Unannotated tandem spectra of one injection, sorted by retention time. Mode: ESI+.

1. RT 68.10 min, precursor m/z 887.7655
Product m/z:
529.6365,573.5092,574.6279,576.5427,577.6284,588.5430,589.6572,590.5994,591.6071,593.6183,603.5770,605.6156,607.5931,609.5829,616.6516,617.6422,621.5603,827.7411,852.6248,869.1061,869.9670,870.8345
RelativeIntensity:
5,4,4,6,10,5,5,6,12,4,38,37,8,4,6,9,4,9,10,4,21,100

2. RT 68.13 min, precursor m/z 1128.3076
Product m/z:
149.0441,167.0548,221.0831,222.0832,225.0416,226.0417,239.0938,240.0950,281.0496,282.0502,285.0083,299.0605,300.0607,341.0165,342.0160,344.9741,355.0681,356.0689,359.0269,360.0274,415.0350,429.0861
RelativeIntensity:
86,19,100,20,83,15,51,14,56,18,44,80,23,43,19,15,98,42,78,35,27,16

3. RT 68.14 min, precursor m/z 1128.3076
Product m/z:
147.0650,149.0442,167.0546,207.0311,209.0104,221.0834,225.0418,239.0938,266.9983,281.0500,285.0085,295.1019,299.0605,341.0165,344.9751,355.0684,359.0272,400.9833,415.0352,418.9938,429.0871,475.0018
RelativeIntensity:
4,65,16,5,5,80,58,41,5,51,41,5,72,44,15,100,80,14,25,10,22,5

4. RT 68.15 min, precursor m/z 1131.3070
Product m/z:
149.0442,167.0544,221.0832,222.0831,225.0418,226.0421,239.0938,281.0498,282.0501,283.0484,285.0086,286.0080,299.0603,300.0608,301.0568,341.0164,344.9735,355.0669,356.0696,359.0266,360.0265,361.0254
RelativeIntensity:
100,27,72,17,88,23,32,44,22,15,53,26,56,31,22,27,15,22,22,49,29,19

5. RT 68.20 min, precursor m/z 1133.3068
Product m/z:
149.0443,221.0835,222.0839,223.0800,225.0421,226.0422,239.0939,281.0501,282.0505,283.0470,285.0086,299.0605,300.0611,301.0579,343.0144,355.0686,356.0688,357.0664,358.0661,359.0288,360.0280,361.0246
RelativeIntensity:
100,82,31,35,71,29,50,48,30,28,37,58,41,39,31,53,52,67,32,43,42,47

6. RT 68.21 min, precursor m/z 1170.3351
Product m/z:
387.2002,629.5747,721.6723,764.9862,851.0516,916.4113,919.5331,1001.0679,1029.9043,1049.8943,1062.5663,1072.0823,1084.8257,1111.2081,1112.8228,1116.0488,1123.9315,1125.9043,1135.2937,1136.1101,1153.2690,1154.1823
RelativeIntensity:
20,31,29,36,25,24,49,17,17,35,25,28,21,19,20,21,34,23,54,55,100,99

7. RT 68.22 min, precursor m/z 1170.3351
Product m/z:
601.8126,634.5204,662.5111,715.7997,782.6863,940.7164,982.0111,985.4087,999.0988,1011.0039,1052.0050,1089.2787,1108.1086,1110.1587,1111.1273,1112.2334,1121.0338,1127.2762,1135.2201,1138.2806,1152.2273,1153.0643
RelativeIntensity:
26,32,27,39,40,38,32,41,47,42,26,27,32,27,36,43,29,28,27,26,100,83

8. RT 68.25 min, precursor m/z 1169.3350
Product m/z:
447.5267,715.8057,817.7112,834.8076,858.0145,885.8474,941.0687,947.0247,997.3480,1005.8524,1024.2042,1025.2604,1052.9790,1070.3745,1081.0710,1107.3610,1125.2517,1133.2913,1137.0026,1138.1476,1151.0839,1152.0334
RelativeIntensity:
35,19,15,24,24,15,24,16,20,23,16,26,17,22,36,19,28,51,28,50,100,56

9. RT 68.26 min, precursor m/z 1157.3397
Product m/z:
355.1154,429.2285,430.0403,603.6135,701.9480,813.7783,845.8477,903.7629,970.1331,996.9191,1066.0144,1077.1753,1082.4824,1084.0897,1097.2388,1097.9738,1114.9001,1124.9580,1140.2029,1140.9714,1141.9122,1142.6552
RelativeIntensity:
26,25,38,26,28,28,34,25,33,57,25,40,63,34,59,40,28,32,100,35,34,32

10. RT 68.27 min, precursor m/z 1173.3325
Product m/z:
407.4570,480.2894,482.2034,488.5272,644.4756,802.0066,825.0015,834.8914,863.0812,870.1267,904.0311,943.0454,946.9214,962.1493,978.0686,983.1699,1024.2787,1063.9308,1109.2545,1140.1523,1155.1058,1155.9734
RelativeIntensity:
30,31,35,31,30,35,31,49,39,36,37,39,35,39,63,51,36,100,46,69,87,75

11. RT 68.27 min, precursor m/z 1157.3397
Product m/z:
341.2895,422.4325,429.1816,601.3336,764.8701,829.8306,842.7172,908.2435,915.9351,918.7759,929.7239,930.9777,949.9014,961.2262,1007.9631,1016.1886,1022.1624,1094.1521,1121.9951,1139.0901,1140.0668,1141.1534
RelativeIntensity:
26,23,81,22,23,31,24,26,36,27,32,28,45,23,42,27,36,25,100,73,88,27

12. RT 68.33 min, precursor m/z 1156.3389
Product m/z:
280.9640,355.0629,429.0750,559.6431,587.6069,783.9473,806.7765,966.2993,980.0444,982.1344,989.0529,998.4790,1010.1063,1038.9269,1054.0757,1090.9238,1096.5793,1111.8835,1120.2037,1121.0446,1138.3241,1139.2197
RelativeIntensity:
27,21,32,21,19,20,22,20,24,26,34,21,20,24,20,25,49,25,26,68,100,72

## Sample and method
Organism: Mus musculus
Acquired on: LTQ Orbitrap Velos Pro
Preparation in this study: Lung homogenized in ammonium bicarbonate; MPLEx chloroform/methanol extraction, lipid (organic) phase analysed by LC-MS/MS on LTQ Orbitrap Velos Pro, positive mode.
This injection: method: lipidomics LC-MS/MS positive mode, LTQ Orbitrap Velos Pro; time: 2 days; material: lung
Dataset: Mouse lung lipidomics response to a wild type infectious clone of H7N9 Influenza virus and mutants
